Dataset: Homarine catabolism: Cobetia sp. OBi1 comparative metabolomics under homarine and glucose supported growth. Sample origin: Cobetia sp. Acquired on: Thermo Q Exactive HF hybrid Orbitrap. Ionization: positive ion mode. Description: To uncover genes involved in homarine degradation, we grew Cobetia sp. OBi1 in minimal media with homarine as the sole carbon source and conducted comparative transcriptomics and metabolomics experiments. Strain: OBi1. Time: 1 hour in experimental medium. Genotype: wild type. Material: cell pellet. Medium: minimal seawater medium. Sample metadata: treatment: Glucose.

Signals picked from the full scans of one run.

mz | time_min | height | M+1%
163.050 | 2.27 | 1.6e4 | -
107.086 | 2.27 | 1.5e4 | -
200.128 | 2.27 | 1.4e4 | -
211.108 | 2.27 | 1.3e4 | -
144.102 | 2.27 | 1.2e4 | -
153.102 | 2.27 | 1.2e4 | -
244.155 | 2.27 | 1.2e4 | -
186.113 | 2.27 | 1.1e4 | -
182.118 | 2.27 | 9.9e3 | -
198.113 | 2.27 | 9.6e3 | -
139.087 | 2.27 | 9.3e3 | -
121.101 | 2.27 | 8.1e3 | -
306.192 | 2.27 | 8.0e3 | -
158.081 | 2.27 | 7.9e3 | -
192.096 | 2.29 | 8.8e4 | -
360.249 | 2.29 | 8.0e4 | -
315.191 | 2.29 | 7.7e4 | -
142.123 | 2.29 | 7.3e4 | -
247.167 | 2.29 | 7.0e4 | -
654.268 | 2.29 | 7.0e4 | 43
215.139 | 2.29 | 6.7e4 | -
670.372 | 2.29 | 5.9e4 | 37
90.056 | 2.29 | 4.6e4 | -
205.065 | 2.29 | 3.7e4 | -
190.050 | 2.29 | 3.4e4 | -
189.124 | 2.29 | 3.3e4 | -
124.112 | 2.29 | 3.2e4 | -
358.236 | 2.29 | 2.9e4 | -
313.178 | 2.29 | 2.9e4 | -
153.091 | 2.29 | 2.4e4 | -
154.086 | 2.29 | 2.2e4 | -
257.104 | 2.29 | 2.0e4 | -
125.096 | 2.29 | 1.6e4 | -
231.080 | 2.29 | 1.6e4 | -
271.073 | 2.29 | 1.6e4 | -
197.129 | 2.29 | 1.3e4 | -
172.097 | 2.29 | 1.2e4 | -
152.107 | 2.29 | 1.1e4 | -
160.097 | 2.29 | 9.7e3 | -
330.264 | 2.30 | 1.7e4 | -
277.086 | 2.30 | 1.4e4 | -
164.093 | 2.30 | 1.2e4 | -
687.230 | 2.30 | 1.1e4 | -
117.066 | 2.30 | 1.0e4 | -
105.074 | 2.32 | 6.1e4 | -
191.111 | 2.32 | 1.3e4 | -
159.077 | 2.32 | 8.4e3 | -
647.296 | 2.34 | 3.4e4 | -
219.098 | 2.34 | 2.7e4 | -
164.067 | 2.34 | 1.5e4 | -
139.018 | 2.34 | 1.4e4 | -
127.073 | 2.35 | 7.8e4 | -
230.248 | 2.35 | 6.9e4 | 17
157.170 | 2.35 | 3.2e4 | -
315.301 | 2.35 | 2.5e4 | -
252.940 | 2.35 | 2.4e4 | -
258.280 | 2.35 | 1.5e4 | -
202.217 | 2.35 | 1.4e4 | -
123.041 | 2.35 | 1.4e4 | -
429.016 | 2.35 | 1.1e4 | -
194.887 | 2.35 | 1.0e4 | -
251.223 | 2.35 | 1.0e4 | -
219.899 | 2.35 | 1.0e4 | -
475.298 | 2.35 | 8.0e3 | -
128.954 | 2.37 | 4.3e4 | -
103.956 | 2.37 | 3.6e4 | -
193.095 | 2.37 | 1.7e4 | -
123.081 | 2.37 | 1.6e4 | -
324.846 | 2.37 | 1.5e4 | -
322.848 | 2.37 | 1.3e4 | -
445.165 | 2.37 | 1.2e4 | -
208.155 | 2.37 | 1.2e4 | -
147.978 | 2.37 | 8.5e3 | -
250.942 | 2.39 | 2.5e4 | -
181.109 | 2.39 | 1.2e4 | -
152.949 | 2.39 | 8.9e3 | -
130.967 | 2.40 | 2.4e4 | -
144.928 | 2.40 | 1.4e4 | -
444.868 | 2.40 | 1.0e4 | -
145.986 | 2.42 | 8.1e4 | -
162.009 | 2.42 | 5.6e4 | -
132.965 | 2.42 | 1.1e4 | -
442.869 | 2.42 | 1.1e4 | -
148.097 | 2.42 | 8.3e3 | -
207.018 | 2.42 | 7.8e3 | -
143.082 | 2.42 | 7.6e3 | -
147.984 | 2.44 | 4.1e4 | -
164.007 | 2.44 | 2.6e4 | -
239.945 | 2.44 | 1.1e4 | -
237.946 | 2.44 | 1.1e4 | -
318.191 | 2.44 | 9.2e3 | -
82.066 | 2.44 | 8.8e3 | -
92.071 | 2.44 | 8.2e3 | -
237.911 | 2.45 | 5.6e4 | -
145.979 | 2.45 | 1.5e4 | -
423.183 | 2.45 | 1.3e4 | -
474.894 | 2.45 | 1.1e4 | -
192.889 | 2.47 | 1.0e4 | -
456.884 | 2.47 | 9.0e3 | -
150.092 | 2.47 | 8.3e3 | -
